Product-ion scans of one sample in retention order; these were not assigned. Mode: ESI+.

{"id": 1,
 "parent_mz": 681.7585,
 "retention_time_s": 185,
 "mz_array": [129.1012,135.0797,183.0728,206.1157,224.1154,243.0959,307.1523,324.0996,335.1848,337.1036,337.1977,338.1078,365.1363,365.1970,366.1401,367.1393,368.1794,395.2044,425.2876,484.7797,526.3389,542.0929,569.8058,584.5746,617.5663,667.0946,678.5330,679.3767],
 "intensity_array": [0.068,0.050,0.045,0.043,0.041,0.065,0.098,0.046,0.046,0.527,0.041,0.244,1.000,0.099,0.184,0.065,0.043,0.060,0.045,0.046,0.045,0.043,0.043,0.051,0.043,0.043,0.053,0.045]}

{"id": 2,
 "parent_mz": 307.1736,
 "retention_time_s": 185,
 "mz_array": [117.0595,124.9903,126.0640,141.0623,143.0837,147.1143,149.0944,153.0916,162.1211,163.0718,175.1161,182.9706,193.0813,193.1142,198.0918,209.1294,227.1226,229.1135,241.1086,241.1580,243.1133,250.1223,251.0780,258.0453,287.0808,289.0752,291.1441,305.1354],
 "intensity_array": [0.393,0.375,0.375,0.375,0.357,0.393,0.500,0.375,0.357,0.375,0.375,0.375,0.464,0.357,0.357,0.482,0.464,0.375,0.393,0.375,0.464,0.464,0.375,0.411,0.464,0.446,0.446,1.000]}

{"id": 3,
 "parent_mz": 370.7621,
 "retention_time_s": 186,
 "mz_array": [102.0687,109.1021,122.0624,133.0862,144.0747,155.0988,166.0879,177.1123,188.1035,193.1544,199.1261,200.9787,210.1155,211.1746,221.1370,232.1279,243.1520,245.1355,254.1419,265.1650,287.1799,309.1919,318.1954,348.7248,362.2218,362.7250,363.2283,369.1976],
 "intensity_array": [0.094,0.120,0.064,0.251,0.102,0.082,0.094,0.225,0.118,0.068,0.153,0.058,0.078,0.100,0.185,0.086,0.126,0.064,0.133,0.253,0.110,0.076,0.112,0.106,1.000,0.287,0.066,0.151]}

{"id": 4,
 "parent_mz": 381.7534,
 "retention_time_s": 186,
 "mz_array": [102.0659,133.0856,144.0806,177.1115,188.1024,199.1284,210.1157,232.1297,254.1412,265.1679,266.1725,276.1614,298.1642,347.1410,362.2177,362.7269,363.1677,363.2272,370.7356,371.2342,371.7449,372.2297,373.2121,373.7131,374.2154,379.7488,380.1693,380.2451],
 "intensity_array": [0.084,0.088,0.107,0.109,0.088,0.088,0.105,0.159,0.107,0.079,0.096,0.086,0.092,0.080,0.383,0.113,0.071,0.088,0.251,0.142,0.075,0.082,1.000,0.295,0.172,0.073,0.080,0.079]}

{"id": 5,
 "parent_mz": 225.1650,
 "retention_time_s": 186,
 "mz_array": [95.0490,99.0423,99.0799,105.0305,109.1037,111.1190,121.1020,125.0970,137.0997,141.0882,145.0955,147.0877,147.1190,149.0929,149.1153,164.9968,165.0403,165.1271,167.1088,180.9809,191.0423,191.1422,198.0553,207.0354,207.1382,208.1401,211.0694,223.0972],
 "intensity_array": [0.081,0.100,0.090,0.074,0.081,0.148,0.090,0.081,0.087,0.074,0.084,0.074,0.081,0.200,0.084,0.084,0.074,0.081,0.129,0.077,0.081,0.106,0.084,0.158,1.000,0.171,0.090,0.077]}

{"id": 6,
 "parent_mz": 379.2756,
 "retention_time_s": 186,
 "mz_array": [89.0600,101.0628,133.0852,166.0924,188.1160,189.0224,189.0488,210.1142,221.1367,232.1306,262.1192,276.1580,298.1696,318.2064,319.6586,325.1921,337.1678,344.0255,362.2230,362.7241,363.1671,368.6954,370.7332,371.2389,371.7385,373.2131,373.7151,374.2440],
 "intensity_array": [0.078,0.075,0.180,0.089,0.075,0.097,0.125,0.127,0.235,0.083,0.080,0.078,0.075,0.086,0.075,0.102,0.150,0.086,0.596,0.354,0.111,0.086,0.598,0.310,0.127,1.000,0.576,0.078]}

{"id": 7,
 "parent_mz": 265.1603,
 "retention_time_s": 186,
 "mz_array": [91.0562,101.0608,107.0471,121.0585,139.0505,148.9915,155.1135,157.1026,165.0862,167.1080,173.0532,178.0582,185.0418,185.1175,189.1202,191.0011,205.0916,207.1044,207.1375,209.1198,217.0835,220.1033,223.0941,229.1419,231.1364,249.1526,256.1866,263.1273],
 "intensity_array": [0.526,0.491,0.684,0.386,0.368,0.386,0.754,0.772,0.368,0.649,0.403,0.509,0.421,0.368,0.386,0.403,0.439,0.526,0.439,0.614,0.491,0.403,0.509,1.000,0.596,0.667,0.386,0.736]}

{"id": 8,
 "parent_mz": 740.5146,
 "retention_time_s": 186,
 "mz_array": [129.0730,181.0486,184.0668,184.1370,199.0724,202.0683,246.1296,247.0913,258.1508,267.9955,301.1054,357.1476,431.1640,435.7077,522.6529,523.3030,543.6592,550.1702,584.9402,620.1186,667.4184,680.4041,689.6405,723.4343,730.8756,732.4460,737.5774,738.3768],
 "intensity_array": [0.333,0.444,0.309,0.321,0.309,0.309,0.309,0.309,0.309,0.309,0.444,0.346,0.309,0.321,0.383,0.309,0.309,0.333,0.346,0.333,0.309,0.333,0.383,1.000,0.333,0.346,0.321,0.321]}

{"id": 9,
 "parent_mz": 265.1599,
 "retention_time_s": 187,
 "mz_array": [91.0562,98.9771,103.0554,109.0954,125.0593,133.0791,134.0948,139.0764,155.1130,157.0529,165.0889,173.0533,175.1099,177.1680,184.1127,190.0643,198.1254,204.1083,207.1275,209.0175,209.1175,227.0448,229.1400,231.1041,249.0610,249.1477,263.1280,263.1613],
 "intensity_array": [0.292,0.611,0.306,0.347,0.306,0.319,0.292,0.361,0.347,0.347,0.361,0.292,0.347,0.292,0.306,0.389,0.306,0.319,0.306,0.319,0.819,0.319,0.555,0.347,0.333,1.000,0.625,0.319]}

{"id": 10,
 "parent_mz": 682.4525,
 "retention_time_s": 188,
 "mz_array": [103.0200,145.0680,147.0476,181.0453,186.1253,189.0964,191.0730,193.0925,235.0958,236.0976,277.1437,279.1270,323.1482,337.1068,338.1077,341.1590,365.1380,366.1383,367.1444,367.2035,587.3014,614.1669,629.3547,630.3575,631.3537,632.3592,660.4103,669.3455],
 "intensity_array": [0.222,0.111,0.706,0.083,0.091,0.149,0.171,0.083,0.156,0.098,0.106,0.174,0.081,0.703,0.312,0.108,1.000,0.270,0.129,0.139,0.156,0.086,0.685,0.262,0.194,0.096,0.093,0.106]}

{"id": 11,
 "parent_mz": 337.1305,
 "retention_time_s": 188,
 "mz_array": [93.0707,111.0415,119.0760,135.0774,171.1025,177.0901,179.0759,191.0672,192.1033,198.1142,221.1380,224.0738,231.0860,239.1708,256.0658,261.1751,263.2065,266.0883,276.1644,279.0862,285.1568,303.0870,306.1824,311.1880,317.6748,318.1321,328.1245,335.1857],
 "intensity_array": [0.202,0.202,0.232,0.222,0.263,0.212,0.202,0.212,0.232,0.253,0.222,0.212,0.212,0.243,0.202,0.222,0.222,0.222,0.232,0.212,0.202,0.212,0.243,0.212,0.273,0.243,0.253,1.000]}

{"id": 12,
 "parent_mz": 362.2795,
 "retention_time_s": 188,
 "mz_array": [105.0324,117.0583,119.0869,152.0479,155.1080,160.0897,162.0680,163.0764,164.0797,214.1041,230.1400,231.1223,235.0744,238.0713,243.0995,243.1381,248.1397,251.2033,271.1292,279.0862,279.2224,280.2300,301.1086,308.2237,325.1651,326.1647,326.2340,333.1338],
 "intensity_array": [0.258,0.055,0.057,0.057,0.055,0.055,0.055,1.000,0.057,0.057,0.060,0.090,0.057,0.060,0.062,0.062,0.078,0.085,0.062,0.055,0.069,0.097,0.076,0.163,0.060,0.055,0.175,0.071]}

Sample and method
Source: Homo sapiens
MS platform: maXis
Sample: material: skin swab
Study: Topobiographical molecular analysis of human skin
